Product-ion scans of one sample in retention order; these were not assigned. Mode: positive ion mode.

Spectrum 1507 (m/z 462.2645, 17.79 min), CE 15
105.0708 = 60%,
117.0725 = 60%,
126.0203 = 51%,
143.0843 = 38%,
157.8736 = 48%,
161.1301 = 38%,
173.1278 = 38%,
188.1214 = 87%,
208.0673 = 59%,
209.1339 = 100%,
211.1453 = 76%,
241.1952 = 44%,
243.1489 = 40%,
262.9061 = 55%,
282.8846 = 43%,
290.8878 = 45%,
291.7994 = 36%,
319.2401 = 53%,
337.2493 = 42%,
338.2521 = 50%,
357.0475 = 37%,
462.2622 = 48%

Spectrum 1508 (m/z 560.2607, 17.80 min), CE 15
158.9667 = 3%,
201.9370 = 2%,
220.9360 = 3%,
240.8981 = 2%,
287.8790 = 3%,
303.9752 = 2%,
356.8618 = 2%,
379.7791 = 2%,
400.7628 = 5%,
402.0068 = 2%,
423.6929 = 2%,
438.7775 = 2%,
454.8352 = 2%,
473.7046 = 2%,
483.7366 = 2%,
509.7132 = 3%,
515.0806 = 2%,
524.2032 = 2%,
542.2288 = 2%,
542.2546 = 2%,
543.2472 = 2%,
560.2623 = 100%

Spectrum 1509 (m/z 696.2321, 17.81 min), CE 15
560.2606 = 100%,
561.2488 = 5%,
561.2626 = 18%

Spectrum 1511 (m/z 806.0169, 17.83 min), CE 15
238.7286 = 38%,
244.0904 = 47%,
421.7840 = 34%,
433.7467 = 39%,
434.2198 = 38%,
450.1502 = 38%,
468.8093 = 38%,
475.7285 = 99%,
560.0427 = 41%,
560.2548 = 32%,
562.7095 = 45%,
603.8371 = 35%,
617.8704 = 36%,
641.5620 = 38%,
669.7715 = 47%,
670.5697 = 39%,
675.2200 = 38%,
680.1560 = 47%,
710.1656 = 35%,
725.9977 = 53%,
729.5808 = 36%,
774.7188 = 100%

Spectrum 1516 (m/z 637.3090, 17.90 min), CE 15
232.2658 = 51%,
281.0656 = 66%,
297.8956 = 42%,
330.0773 = 38%,
360.4105 = 43%,
364.0455 = 42%,
370.8172 = 42%,
413.0578 = 57%,
428.0334 = 39%,
438.6510 = 37%,
469.8224 = 34%,
482.6614 = 34%,
512.0493 = 63%,
530.6426 = 37%,
534.7308 = 59%,
543.2880 = 44%,
550.7516 = 38%,
550.8940 = 65%,
555.7353 = 39%,
574.2042 = 100%,
577.6369 = 37%,
583.7969 = 46%

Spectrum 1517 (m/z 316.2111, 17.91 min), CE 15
105.0075 = 66%,
110.9766 = 49%,
112.9020 = 51%,
154.1589 = 79%,
163.9152 = 66%,
166.8639 = 100%,
166.8727 = 45%,
169.0992 = 89%,
173.0772 = 45%,
173.8718 = 55%,
188.9226 = 55%,
191.0836 = 53%,
207.8333 = 55%,
210.8405 = 53%,
212.8388 = 57%,
225.8261 = 47%,
227.0670 = 53%,
245.8761 = 51%,
252.8405 = 49%,
257.9153 = 62%,
260.8650 = 55%,
272.8568 = 91%

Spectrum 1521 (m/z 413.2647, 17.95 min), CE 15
168.0276 = 37%,
204.8290 = 56%,
204.8350 = 67%,
206.8320 = 34%,
218.8676 = 44%,
222.8450 = 36%,
234.8711 = 37%,
240.8810 = 67%,
243.9129 = 33%,
252.0084 = 34%,
257.8468 = 52%,
260.7732 = 41%,
267.8047 = 37%,
283.8207 = 32%,
305.8383 = 39%,
318.8460 = 38%,
354.8017 = 35%,
355.7999 = 35%,
355.8099 = 38%,
357.7940 = 36%,
370.1454 = 44%,
413.2619 = 100%

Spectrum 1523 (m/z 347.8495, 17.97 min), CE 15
110.9065 = 11%,
131.0431 = 12%,
136.0632 = 32%,
156.8794 = 8%,
156.8884 = 36%,
156.8977 = 11%,
159.8170 = 12%,
183.8266 = 13%,
188.8295 = 9%,
195.9162 = 19%,
202.8346 = 8%,
204.8335 = 100%,
205.8348 = 19%,
218.8781 = 8%,
221.8368 = 9%,
222.8476 = 11%,
223.8453 = 9%,
249.8296 = 13%,
266.8308 = 13%,
267.8509 = 22%,
268.8874 = 11%,
307.8632 = 18%

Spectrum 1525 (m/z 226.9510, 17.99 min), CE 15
132.9009 = 40%,
187.9301 = 98%,
190.9957 = 100%,
194.9577 = 95%,
211.1107 = 58%

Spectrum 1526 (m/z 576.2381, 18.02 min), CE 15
164.0579 = 25%,
287.7961 = 19%,
302.8372 = 29%,
311.8068 = 32%,
324.8059 = 24%,
325.8342 = 24%,
338.8296 = 18%,
361.6507 = 28%,
361.8998 = 24%,
372.8739 = 21%,
390.8497 = 20%,
394.7619 = 33%,
399.7051 = 28%,
426.7310 = 19%,
431.0717 = 20%,
435.7785 = 22%,
436.6848 = 26%,
501.1769 = 32%,
515.0947 = 19%,
539.7407 = 24%,
576.2304 = 100%,
576.2389 = 44%

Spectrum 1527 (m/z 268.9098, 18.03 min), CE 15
140.8716 = 44%,
159.8918 = 34%,
162.9395 = 42%,
171.8577 = 30%,
180.9200 = 72%,
183.8623 = 38%,
190.8723 = 62%,
204.9039 = 100%,
208.8269 = 58%,
209.8978 = 40%,
246.0494 = 52%,
248.9061 = 96%,
251.8686 = 38%

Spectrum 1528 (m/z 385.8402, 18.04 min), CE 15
200.8701 = 36%,
212.8614 = 34%,
222.9100 = 49%,
232.8456 = 41%,
251.2201 = 39%,
254.8491 = 42%,
256.8433 = 67%,
268.0799 = 51%,
272.8603 = 36%,
278.8360 = 49%,
279.8330 = 47%,
282.8097 = 81%,
284.8510 = 38%,
286.3565 = 35%,
286.7929 = 65%,
298.8058 = 100%,
301.3175 = 72%,
303.7981 = 70%,
310.8300 = 47%,
311.8368 = 38%,
322.8114 = 36%,
326.7950 = 35%

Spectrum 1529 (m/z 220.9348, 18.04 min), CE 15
137.0958 = 100%,
179.9418 = 91%

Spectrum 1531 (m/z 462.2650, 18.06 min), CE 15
135.1155 = 44%,
143.0859 = 33%,
143.0897 = 65%,
159.1145 = 32%,
175.9115 = 34%,
199.1478 = 55%,
208.0646 = 46%,
209.1338 = 100%,
213.1609 = 34%,
223.1460 = 42%,
227.1422 = 55%,
227.1745 = 32%,
241.1564 = 41%,
242.1598 = 41%,
252.0716 = 40%,
309.8580 = 37%,
319.2362 = 61%,
324.8253 = 30%,
337.2527 = 65%,
356.7695 = 30%,
462.2607 = 42%,
462.2710 = 61%

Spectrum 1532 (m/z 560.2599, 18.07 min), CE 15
176.0592 = 2%,
220.9327 = 3%,
323.8292 = 2%,
350.7856 = 2%,
385.0555 = 2%,
385.7763 = 2%,
398.6980 = 2%,
399.8144 = 2%,
424.7875 = 2%,
426.7509 = 2%,
427.7943 = 2%,
431.7662 = 4%,
442.7558 = 3%,
445.7888 = 2%,
464.8614 = 3%,
489.1945 = 2%,
516.7154 = 2%,
520.9818 = 3%,
541.3234 = 2%,
542.2546 = 3%,
548.8139 = 4%,
560.2591 = 100%

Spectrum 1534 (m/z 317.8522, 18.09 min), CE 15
114.9754 = 51%,
116.9343 = 97%,
137.8942 = 63%,
156.9266 = 31%,
163.0125 = 40%,
163.0854 = 29%,
165.1472 = 25%,
174.0817 = 37%,
192.8510 = 28%,
196.1282 = 29%,
206.8512 = 46%,
206.8780 = 25%,
211.8489 = 26%,
211.8700 = 25%,
217.0219 = 40%,
226.2119 = 32%,
234.9246 = 52%,
236.8917 = 25%,
238.8342 = 37%,
248.8817 = 52%,
254.0374 = 42%,
304.0878 = 100%

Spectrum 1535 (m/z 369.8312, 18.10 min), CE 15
128.0649 = 96%,
136.0615 = 92%,
177.8080 = 78%,
178.9035 = 59%,
186.0806 = 55%,
188.8384 = 51%,
191.0795 = 49%,
227.7976 = 57%,
234.8442 = 73%,
236.8315 = 59%,
249.7585 = 69%,
249.8674 = 61%,
254.1062 = 47%,
260.8225 = 100%,
262.0496 = 100%,
267.8384 = 53%,
300.0100 = 71%,
311.8294 = 47%,
312.8803 = 53%,
316.8050 = 53%,
317.8448 = 47%,
333.8160 = 51%

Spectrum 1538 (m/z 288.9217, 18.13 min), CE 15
126.8796 = 46%,
144.8639 = 100%,
150.0730 = 49%,
155.8959 = 63%,
162.9148 = 60%,
164.8735 = 81%,
187.8851 = 58%,
193.8721 = 42%,
196.8678 = 56%,
196.8806 = 56%,
206.9016 = 63%,
210.8704 = 63%,
211.8701 = 53%,
211.8860 = 44%,
212.8867 = 74%,
213.1472 = 44%,
226.8811 = 49%,
242.8797 = 42%,
264.9113 = 84%,
265.8915 = 47%,
274.9605 = 42%,
285.8978 = 44%

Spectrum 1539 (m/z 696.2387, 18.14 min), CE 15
191.1958 = 5%,
409.8923 = 6%,
535.7365 = 6%,
560.2585 = 100%,
561.2433 = 5%,
561.2665 = 30%,
562.2590 = 22%,
636.2288 = 5%,
653.3157 = 5%

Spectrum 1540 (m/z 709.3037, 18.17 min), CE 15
173.0800 = 39%,
398.8801 = 40%,
420.7202 = 31%,
421.7060 = 60%,
430.1964 = 31%,
471.7200 = 32%,
475.2045 = 100%,
492.7684 = 36%,
499.1003 = 31%,
510.8448 = 34%,
535.2780 = 35%,
547.8004 = 62%,
562.2684 = 32%,
571.7103 = 66%,
576.2486 = 94%,
614.1653 = 45%,
617.6094 = 60%,
636.6393 = 51%,
648.6340 = 38%,
652.9997 = 57%,
690.1508 = 38%,
696.0542 = 40%

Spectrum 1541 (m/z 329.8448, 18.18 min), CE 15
134.9012 = 36%,
135.9211 = 46%,
172.8593 = 46%,
184.8539 = 49%,
186.8699 = 51%,
194.8687 = 35%,
207.8270 = 35%,
210.8720 = 54%,
212.0338 = 86%,
214.8285 = 38%,
218.9534 = 33%,
228.8919 = 35%,
230.8322 = 49%,
230.8473 = 54%,
233.8273 = 41%,
240.8789 = 63%,
248.8226 = 54%,
249.8317 = 100%,
268.8712 = 73%,
269.8396 = 44%,
276.8517 = 52%,
294.9364 = 35%

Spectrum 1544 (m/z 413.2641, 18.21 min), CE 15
169.8458 = 52%,
192.8661 = 59%,
204.8379 = 76%,
229.8473 = 70%,
232.9275 = 53%,
261.2841 = 76%,
281.7605 = 88%,
282.8069 = 70%,
284.8191 = 59%,
288.8041 = 58%,
289.7942 = 55%,
295.3241 = 55%,
296.8123 = 100%,
307.7708 = 80%,
309.7916 = 67%,
322.7714 = 53%,
334.8057 = 55%,
352.9261 = 65%,
355.8455 = 70%,
357.8087 = 61%,
370.7766 = 58%,
371.2815 = 56%

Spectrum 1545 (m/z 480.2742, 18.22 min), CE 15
107.0870 = 82%,
119.0863 = 96%,
126.0217 = 100%,
128.0616 = 52%,
145.1013 = 65%,
147.1174 = 52%,
200.8027 = 54%,
213.1634 = 79%,
224.8546 = 96%,
252.8212 = 50%,
257.1330 = 74%,
268.2311 = 60%,
277.1882 = 50%,
294.2350 = 69%,
319.2441 = 57%,
324.8243 = 68%,
337.2486 = 63%,
337.2589 = 83%,
350.8430 = 49%,
354.7310 = 80%,
413.7968 = 50%,
445.6962 = 62%

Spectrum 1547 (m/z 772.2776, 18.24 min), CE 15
322.3443 = 52%,
427.8130 = 44%,
445.1240 = 42%,
551.6229 = 47%,
561.9526 = 48%,
575.6808 = 42%,
577.2401 = 84%,
582.2137 = 53%,
590.7209 = 53%,
596.6804 = 58%,
597.6718 = 81%,
612.6714 = 47%,
622.6834 = 40%,
641.6506 = 40%,
651.1473 = 50%,
654.5320 = 58%,
662.8436 = 100%,
682.9511 = 52%,
683.3694 = 52%,
711.0959 = 85%,
727.0117 = 92%,
734.9745 = 63%

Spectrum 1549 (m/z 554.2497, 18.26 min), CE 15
144.9612 = 12%,
217.0877 = 20%,
220.9930 = 15%,
328.7799 = 13%,
345.7667 = 12%,
391.0459 = 18%,
394.7746 = 15%,
410.7274 = 12%,
411.2434 = 22%,
415.7459 = 12%,
419.7769 = 16%,
447.7812 = 12%,
450.7173 = 11%,
450.7482 = 14%,
486.8190 = 15%,
499.1883 = 11%,
500.1299 = 11%,
500.2154 = 32%,
518.2240 = 30%,
535.1968 = 16%,
536.2274 = 21%,
554.2441 = 100%

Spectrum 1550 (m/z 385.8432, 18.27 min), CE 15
174.9032 = 56%,
194.8711 = 80%,
212.8635 = 57%,
215.9902 = 54%,
224.1571 = 64%,
249.8302 = 57%,
250.8673 = 64%,
254.8461 = 59%,
256.8457 = 100%,
260.7263 = 64%,
271.8348 = 51%,
272.8597 = 57%,
273.9154 = 62%,
276.9334 = 73%,
277.8372 = 68%,
278.8386 = 62%,
293.8324 = 67%,
296.8480 = 51%,
304.7975 = 51%,
322.8396 = 54%,
345.9721 = 91%,
349.8077 = 87%

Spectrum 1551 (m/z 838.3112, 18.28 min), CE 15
173.1284 = 50%,
220.9364 = 64%,
226.2148 = 73%,
314.1859 = 77%,
324.1368 = 93%,
425.2789 = 96%,
503.6518 = 50%,
554.1086 = 61%,
556.0864 = 45%,
649.6975 = 68%,
655.6050 = 52%,
660.2866 = 55%,
676.6670 = 45%,
696.0943 = 75%,
704.7392 = 50%,
727.6007 = 57%,
729.5925 = 66%,
733.1038 = 100%,
753.5891 = 86%,
772.6065 = 64%,
804.5717 = 50%,
814.7242 = 93%

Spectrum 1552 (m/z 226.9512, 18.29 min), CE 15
134.8924 = 63%,
136.9024 = 63%,
149.9043 = 100%

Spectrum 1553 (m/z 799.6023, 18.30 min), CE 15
392.7418 = 69%,
413.7919 = 62%,
454.4203 = 100%,
482.7440 = 75%,
483.6626 = 65%,
551.7873 = 63%,
587.7013 = 69%,
589.6622 = 50%,
590.1231 = 90%,
595.7590 = 48%,
603.6544 = 50%,
604.8631 = 60%,
621.7333 = 54%,
646.6677 = 79%,
668.5558 = 54%,
671.7290 = 48%,
687.9192 = 60%,
714.0554 = 73%,
716.7933 = 77%,
735.6143 = 63%,
737.5436 = 81%,
754.6140 = 60%

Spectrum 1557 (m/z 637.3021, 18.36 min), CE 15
192.0228 = 61%,
228.0481 = 66%,
265.0494 = 62%,
310.8071 = 52%,
322.1443 = 53%,
330.9989 = 48%,
351.8079 = 53%,
355.7951 = 70%,
388.7455 = 52%,
393.2298 = 56%,
415.7415 = 58%,
433.0432 = 88%,
458.1113 = 52%,
488.7379 = 52%,
506.7022 = 50%,
509.6871 = 67%,
510.4892 = 53%,
530.0831 = 48%,
554.6782 = 50%,
572.8110 = 53%,
592.1833 = 59%,
594.1971 = 100%

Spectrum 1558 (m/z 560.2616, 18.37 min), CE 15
184.0203 = 4%,
256.9858 = 2%,
288.9192 = 4%,
298.8391 = 3%,
306.9372 = 2%,
311.8568 = 3%,
311.8712 = 4%,
324.7218 = 2%,
332.9062 = 3%,
348.0728 = 2%,
404.8917 = 3%,
436.7533 = 4%,
441.7505 = 3%,
454.7949 = 3%,
480.6910 = 2%,
488.4262 = 3%,
490.6778 = 3%,
504.7251 = 5%,
506.2330 = 2%,
515.0074 = 2%,
542.2642 = 4%,
560.2593 = 100%

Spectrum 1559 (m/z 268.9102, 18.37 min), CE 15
112.8983 = 52%,
115.0518 = 34%,
138.9614 = 30%,
158.0994 = 88%,
166.9359 = 31%,
192.8702 = 55%,
199.0768 = 28%,
202.8831 = 28%,
204.8638 = 53%,
210.8784 = 36%,
210.8912 = 28%,
212.8795 = 28%,
215.8297 = 25%,
216.1735 = 64%,
218.8864 = 100%,
229.8604 = 23%,
235.8547 = 27%

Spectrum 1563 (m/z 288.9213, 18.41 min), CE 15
128.8707 = 29%,
129.8740 = 100%,
130.0814 = 34%,
130.8701 = 24%,
132.9046 = 30%,
136.9032 = 24%,
152.9042 = 39%,
155.0261 = 65%,
164.9189 = 24%,
172.8651 = 28%,
173.8630 = 25%,
191.9805 = 58%,
192.8820 = 28%,
202.8923 = 28%,
207.8748 = 27%,
208.7751 = 22%,
211.8609 = 42%,
212.8699 = 49%,
212.9368 = 35%,
217.8573 = 25%,
224.9070 = 28%,
254.8739 = 29%

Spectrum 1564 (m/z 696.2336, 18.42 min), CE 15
468.7894 = 6%,
494.7806 = 5%,
495.7158 = 5%,
502.4006 = 4%,
520.7160 = 4%,
545.8041 = 4%,
560.2617 = 100%,
561.2607 = 22%,
561.2751 = 10%,
562.2424 = 5%,
562.2555 = 5%,
562.2740 = 7%,
563.2848 = 4%,
571.6252 = 5%,
627.4769 = 4%,
634.8669 = 5%,
641.7880 = 4%,
679.6407 = 4%,
696.2324 = 6%

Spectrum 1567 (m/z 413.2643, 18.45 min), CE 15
204.8316 = 66%,
211.9911 = 57%,
219.8828 = 46%,
260.7720 = 46%,
260.7906 = 48%,
264.0472 = 54%,
264.7788 = 53%,
265.8110 = 99%,
279.8669 = 45%,
283.7731 = 46%,
284.0686 = 70%,
304.7624 = 49%,
306.8646 = 66%,
310.8033 = 57%,
312.8978 = 75%,
322.8821 = 52%,
333.2772 = 58%,
337.8356 = 78%,
355.7559 = 58%,
395.7822 = 66%,
395.8322 = 46%,
413.2616 = 100%

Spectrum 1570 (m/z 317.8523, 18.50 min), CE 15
132.9046 = 66%,
134.9409 = 38%,
153.0254 = 66%,
163.9113 = 98%,
167.0853 = 68%,
172.8628 = 49%,
180.8987 = 84%,
197.8391 = 46%,
198.9060 = 62%,
208.8365 = 80%,
211.9524 = 94%,
222.8416 = 66%,
232.8383 = 46%,
236.8621 = 50%,
241.9744 = 44%,
254.8321 = 50%,
255.1907 = 40%,
256.8382 = 64%,
257.9211 = 100%,
270.8525 = 38%,
277.8651 = 62%,
286.9257 = 38%

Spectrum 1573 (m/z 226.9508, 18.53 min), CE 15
124.9570 = 68%,
150.9188 = 84%,
188.9150 = 45%,
203.2198 = 100%,
218.9782 = 100%

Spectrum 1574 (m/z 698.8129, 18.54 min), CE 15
257.8168 = 23%,
261.9981 = 34%,
266.0226 = 42%,
280.2564 = 23%,
418.7727 = 32%,
425.2265 = 30%,
428.2659 = 39%,
432.7802 = 30%,
470.7360 = 23%,
475.3173 = 25%,
523.7046 = 30%,
560.2585 = 31%,
561.2582 = 51%,
562.2572 = 100%,
563.0046 = 24%,
563.2612 = 97%,
564.2655 = 29%,
595.1812 = 49%,
605.6400 = 32%,
607.1765 = 23%,
662.6041 = 59%,
666.1246 = 26%

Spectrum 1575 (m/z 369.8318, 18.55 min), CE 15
186.8674 = 62%,
187.0597 = 35%,
201.8091 = 100%,
204.8319 = 36%,
207.8835 = 53%,
210.0351 = 31%,
219.1333 = 50%,
222.8757 = 35%,
230.8987 = 41%,
234.0343 = 38%,
240.8539 = 36%,
249.8397 = 38%,
252.8447 = 50%,
257.8203 = 37%,
266.8065 = 36%,
269.8380 = 33%,
279.2094 = 50%,
293.8188 = 50%,
297.8505 = 44%,
334.9529 = 33%,
346.7633 = 32%,
354.2859 = 38%

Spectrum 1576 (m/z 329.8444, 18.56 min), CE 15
112.8998 = 51%,
169.9858 = 38%,
194.8719 = 68%,
194.8802 = 46%,
195.8857 = 100%,
206.8234 = 80%,
209.8694 = 54%,
212.8842 = 34%,
214.9156 = 32%,
218.8810 = 65%,
233.8639 = 72%,
241.0600 = 42%,
249.8363 = 91%,
268.8462 = 52%,
270.8423 = 45%,
271.8421 = 78%,
287.8480 = 35%,
287.8553 = 60%,
288.8536 = 65%,
295.8231 = 71%,
297.8636 = 55%,
307.8549 = 37%

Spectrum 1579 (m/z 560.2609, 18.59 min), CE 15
101.0290 = 4%,
134.0082 = 4%,
161.0574 = 4%,
312.8040 = 4%,
331.8232 = 5%,
346.8329 = 3%,
350.8146 = 4%,
378.7814 = 4%,
439.7225 = 3%,
445.6764 = 6%,
458.6771 = 4%,
465.7273 = 4%,
480.5859 = 4%,
491.0245 = 3%,
492.9285 = 3%,
493.7244 = 3%,
495.7758 = 3%,
497.7416 = 4%,
514.1254 = 7%,
516.2314 = 3%,
539.4841 = 3%,
560.2616 = 100%

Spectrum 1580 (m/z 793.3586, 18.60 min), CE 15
164.0074 = 100%,
369.9939 = 29%,
432.6794 = 45%,
490.0309 = 41%,
522.7910 = 33%,
526.8861 = 37%,
538.2728 = 45%,
562.6217 = 51%,
576.6537 = 55%,
585.0198 = 39%,
590.1932 = 33%,
605.1559 = 71%,
624.6313 = 54%,
657.7050 = 39%,
666.8395 = 49%,
684.7846 = 42%,
690.6561 = 30%,
728.7013 = 29%,
729.6388 = 30%,
729.6693 = 29%,
760.6158 = 34%,
790.4409 = 30%

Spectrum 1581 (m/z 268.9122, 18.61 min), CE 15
132.9048 = 24%,
134.8911 = 26%,
142.9075 = 46%,
146.9170 = 42%,
150.9153 = 31%,
162.9317 = 28%,
171.8557 = 33%,
181.9456 = 25%,
191.8861 = 75%,
192.8672 = 67%,
209.8724 = 100%,
210.8784 = 26%,
211.8769 = 49%,
218.2058 = 48%,
224.9169 = 39%,
228.8873 = 36%,
232.9014 = 26%,
236.8273 = 64%,
240.9245 = 28%,
246.9000 = 23%

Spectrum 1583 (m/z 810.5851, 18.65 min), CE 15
263.1129 = 51%,
349.1570 = 73%,
451.1525 = 56%,
462.0729 = 39%,
475.1984 = 42%,
519.9526 = 32%,
575.6373 = 32%,
638.1787 = 100%,
654.6817 = 42%,
666.5514 = 39%,
677.6253 = 32%,
684.5408 = 34%,
686.6353 = 76%,
696.6652 = 34%,
696.7490 = 37%,
714.8326 = 31%,
718.7058 = 37%,
727.9207 = 41%,
745.5475 = 31%,
747.4997 = 46%,
764.2700 = 48%,
766.5714 = 87%

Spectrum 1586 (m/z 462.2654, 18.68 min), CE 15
108.0106 = 44%,
119.0877 = 74%,
126.0194 = 78%,
126.0255 = 69%,
131.0867 = 81%,
143.0828 = 40%,
157.1022 = 100%,
160.1178 = 40%,
187.1483 = 44%,
252.0681 = 61%,
274.8263 = 60%,
279.8064 = 44%,
289.9877 = 65%,
312.7502 = 43%,
337.2471 = 57%,
349.4034 = 96%,
356.7798 = 49%,
357.4400 = 50%,
358.7704 = 69%,
418.7726 = 42%,
431.8666 = 44%,
462.2647 = 48%

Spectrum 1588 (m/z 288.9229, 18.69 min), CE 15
116.9144 = 67%,
128.8740 = 56%,
132.9046 = 54%,
137.8763 = 71%,
140.9132 = 49%,
153.8797 = 58%,
157.0656 = 77%,
164.9186 = 73%,
184.8828 = 44%,
194.8720 = 48%,
196.8720 = 50%,
201.0493 = 67%,
209.8736 = 100%,
210.8825 = 46%,
211.8761 = 48%,
214.8303 = 50%,
217.8386 = 58%,
217.8604 = 60%,
231.8716 = 71%,
247.0293 = 56%,
251.8671 = 44%,
284.0008 = 62%

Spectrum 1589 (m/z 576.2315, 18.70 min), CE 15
137.0708 = 31%,
212.9814 = 42%,
260.8507 = 20%,
262.8666 = 16%,
277.0059 = 20%,
302.7741 = 26%,
322.7918 = 15%,
369.4522 = 21%,
373.8261 = 18%,
376.8483 = 25%,
417.7847 = 25%,
420.7799 = 31%,
429.2175 = 25%,
491.7549 = 32%,
506.7071 = 17%,
518.8033 = 22%,
520.8948 = 18%,
536.1490 = 19%,
542.7125 = 16%,
543.2381 = 22%,
557.2010 = 18%,
576.2271 = 100%

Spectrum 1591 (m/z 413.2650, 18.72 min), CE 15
145.9906 = 48%,
195.1199 = 47%,
204.8354 = 77%,
214.1392 = 73%,
228.8558 = 43%,
238.2830 = 39%,
258.8276 = 51%,
264.7917 = 44%,
264.8028 = 100%,
265.8077 = 66%,
267.8080 = 53%,
281.8035 = 55%,
295.7995 = 48%,
306.2651 = 51%,
307.7831 = 74%,
312.8506 = 86%,
328.7522 = 53%,
332.6542 = 74%,
334.7825 = 51%,
350.2250 = 39%,
367.7756 = 49%,
413.2649 = 61%

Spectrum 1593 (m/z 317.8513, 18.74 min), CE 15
130.8825 = 29%,
139.0955 = 83%,
169.8794 = 86%,
173.8611 = 31%,
173.8689 = 85%,
188.8414 = 40%,
188.8609 = 28%,
189.8820 = 41%,
194.8250 = 38%,
196.8687 = 40%,
206.8299 = 34%,
208.8443 = 38%,
209.1333 = 45%,
212.9128 = 69%,
221.0477 = 62%,
225.8390 = 29%,
239.8357 = 41%,
241.1016 = 29%,
248.8779 = 57%,
257.8379 = 100%,
290.1753 = 33%,
302.8293 = 34%

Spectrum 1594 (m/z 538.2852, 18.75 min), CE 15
148.0051 = 42%,
201.8701 = 26%,
310.8582 = 39%,
314.9125 = 29%,
356.8029 = 35%,
386.7352 = 28%,
392.7294 = 23%,
395.2476 = 26%,
402.8221 = 27%,
404.7854 = 51%,
405.7753 = 23%,
413.2657 = 26%,
419.7893 = 30%,
428.6950 = 23%,
442.7298 = 30%,
465.7241 = 23%,
472.7022 = 41%,
484.2538 = 32%,
491.7255 = 31%,
502.2545 = 100%,
503.2640 = 34%,
524.2481 = 42%

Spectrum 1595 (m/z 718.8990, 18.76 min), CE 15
134.9146 = 57%,
206.0097 = 38%,
458.7136 = 43%,
467.7829 = 64%,
468.7002 = 41%,
496.7351 = 69%,
509.1353 = 44%,
518.6727 = 84%,
527.4448 = 43%,
527.6608 = 48%,
538.2004 = 57%,
560.2390 = 39%,
570.6486 = 48%,
584.7315 = 52%,
588.6369 = 100%,
595.6422 = 44%,
625.5818 = 71%,
634.6646 = 52%,
655.6104 = 48%,
665.9279 = 90%,
689.8524 = 82%,
692.1521 = 46%

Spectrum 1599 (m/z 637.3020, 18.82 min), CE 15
185.8380 = 52%,
218.9546 = 57%,
251.0622 = 52%,
330.0535 = 52%,
353.0522 = 46%,
373.8209 = 51%,
390.6635 = 71%,
393.7918 = 46%,
434.7892 = 54%,
434.8007 = 48%,
436.7989 = 52%,
461.7143 = 59%,
480.7246 = 74%,
486.3932 = 72%,
494.2013 = 57%,
523.6667 = 54%,
541.8622 = 62%,
560.2231 = 49%,
565.0063 = 66%,
576.1646 = 56%,
622.6492 = 48%,
630.9275 = 100%

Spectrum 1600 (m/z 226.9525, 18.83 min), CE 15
106.3938 = 36%,
132.9071 = 51%,
171.1543 = 100%

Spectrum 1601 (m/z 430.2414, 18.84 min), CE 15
147.0641 = 74%,
158.9641 = 71%,
170.9394 = 41%,
224.9267 = 52%,
238.8924 = 71%,
248.8837 = 84%,
271.8521 = 46%,
277.8286 = 52%,
280.8743 = 50%,
283.8685 = 83%,
287.7515 = 50%,
289.8557 = 72%,
290.8468 = 50%,
325.7945 = 55%,
328.7962 = 53%,
331.3198 = 46%,
332.9682 = 43%,
348.8139 = 52%,
368.8365 = 60%,
393.7890 = 53%,
393.7964 = 100%,
414.7751 = 43%

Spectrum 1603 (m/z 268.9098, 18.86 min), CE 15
118.9399 = 33%,
122.9485 = 31%,
131.9053 = 31%,
144.8684 = 57%,
172.8910 = 45%,
180.8997 = 100%,
181.9128 = 33%,
191.2457 = 43%,
192.8843 = 59%,
193.8702 = 53%,
208.9816 = 43%,
209.8748 = 39%,
210.8752 = 39%,
212.0649 = 53%,
212.8469 = 35%,
218.2489 = 47%,
224.9129 = 55%,
230.8822 = 33%,
232.9056 = 31%,
247.1858 = 43%,
250.9050 = 67%

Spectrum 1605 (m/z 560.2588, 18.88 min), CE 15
168.9393 = 7%,
297.0269 = 9%,
355.1297 = 8%,
359.8530 = 7%,
363.8165 = 12%,
391.7794 = 8%,
395.9893 = 7%,
397.2513 = 12%,
402.7978 = 6%,
406.7487 = 8%,
407.7585 = 7%,
449.6906 = 6%,
449.7904 = 8%,
455.7552 = 7%,
465.7255 = 15%,
476.8714 = 8%,
484.7620 = 7%,
492.7307 = 12%,
494.7053 = 7%,
499.7554 = 12%,
501.7356 = 6%,
560.2576 = 100%

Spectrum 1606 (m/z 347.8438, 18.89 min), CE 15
112.9017 = 20%,
126.0007 = 21%,
136.0632 = 100%,
156.8932 = 35%,
201.8317 = 27%,
203.8348 = 20%,
204.8305 = 65%,
204.8375 = 37%,
211.9846 = 22%,
220.8497 = 21%,
222.8404 = 33%,
229.2530 = 20%,
249.8380 = 30%,
267.8331 = 25%,
267.8395 = 27%,
270.8567 = 32%,
272.8025 = 24%,
273.8140 = 21%,
275.8286 = 40%,
284.8491 = 25%,
288.8508 = 22%,
290.8234 = 22%

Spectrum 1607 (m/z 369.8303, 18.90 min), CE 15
143.0872 = 48%,
145.1031 = 77%,
146.0206 = 64%,
157.1001 = 86%,
162.0641 = 66%,
177.8633 = 45%,
204.8300 = 52%,
206.8261 = 54%,
216.8283 = 70%,
221.8399 = 48%,
235.8585 = 57%,
248.8319 = 100%,
249.8399 = 80%,
250.8520 = 70%,
253.0735 = 43%,
264.7953 = 71%,
276.8349 = 54%,
281.7599 = 54%,
282.8167 = 48%,
289.2764 = 52%,
318.8343 = 59%,
333.8185 = 75%

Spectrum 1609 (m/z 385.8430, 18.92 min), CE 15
167.9419 = 31%,
180.8940 = 28%,
190.9244 = 30%,
203.8235 = 33%,
205.1926 = 59%,
209.8576 = 29%,
216.9460 = 31%,
222.1329 = 34%,
228.8601 = 38%,
255.8542 = 31%,
257.8448 = 41%,
260.7376 = 95%,
266.8031 = 43%,
276.8223 = 62%,
277.8295 = 31%,
278.8434 = 100%,
286.7894 = 46%,
288.8649 = 76%,
313.9554 = 40%,
313.9861 = 29%,
323.8285 = 54%,
326.7874 = 64%

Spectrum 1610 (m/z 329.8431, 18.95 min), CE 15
116.1059 = 77%,
140.0595 = 50%,
140.8951 = 40%,
187.8366 = 42%,
190.8318 = 52%,
191.8321 = 52%,
194.9062 = 69%,
205.8237 = 69%,
206.8418 = 58%,
209.8708 = 67%,
210.8713 = 54%,
214.8879 = 44%,
227.0887 = 63%,
229.8788 = 79%,
231.0778 = 44%,
236.9218 = 46%,
241.8734 = 65%,
244.8118 = 100%,
254.8426 = 48%,
283.8146 = 42%,
288.8072 = 71%,
314.1780 = 90%

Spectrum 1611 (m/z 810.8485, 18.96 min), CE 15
199.0521 = 58%,
211.1181 = 100%,
430.6928 = 41%,
460.7194 = 34%,
499.9896 = 30%,
555.3539 = 52%,
587.6113 = 30%,
600.2017 = 41%,
609.6174 = 28%,
617.7343 = 34%,
634.6835 = 55%,
650.6628 = 49%,
659.7147 = 31%,
682.5582 = 37%,
687.5157 = 30%,
698.5857 = 51%,
707.6285 = 31%,
711.6513 = 51%,
744.3904 = 39%,
768.5438 = 45%,
780.8678 = 31%,
783.6323 = 55%

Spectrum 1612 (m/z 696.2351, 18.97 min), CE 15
305.0858 = 5%,
354.8636 = 6%,
385.7463 = 8%,
447.0498 = 6%,
458.7462 = 8%,
461.6644 = 7%,
475.7149 = 6%,
517.0192 = 11%,
532.0501 = 6%,
535.7390 = 6%,
542.7382 = 10%,
543.8013 = 6%,
560.2534 = 100%,
560.2708 = 46%,
561.2667 = 25%,
562.2649 = 6%,
564.7383 = 7%,
606.2905 = 6%,
628.2299 = 11%,
639.6426 = 8%,
649.6806 = 7%,
662.1987 = 6%

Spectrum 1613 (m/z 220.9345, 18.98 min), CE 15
139.7230 = 100%

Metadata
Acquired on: Waters SYNAPT G2-S
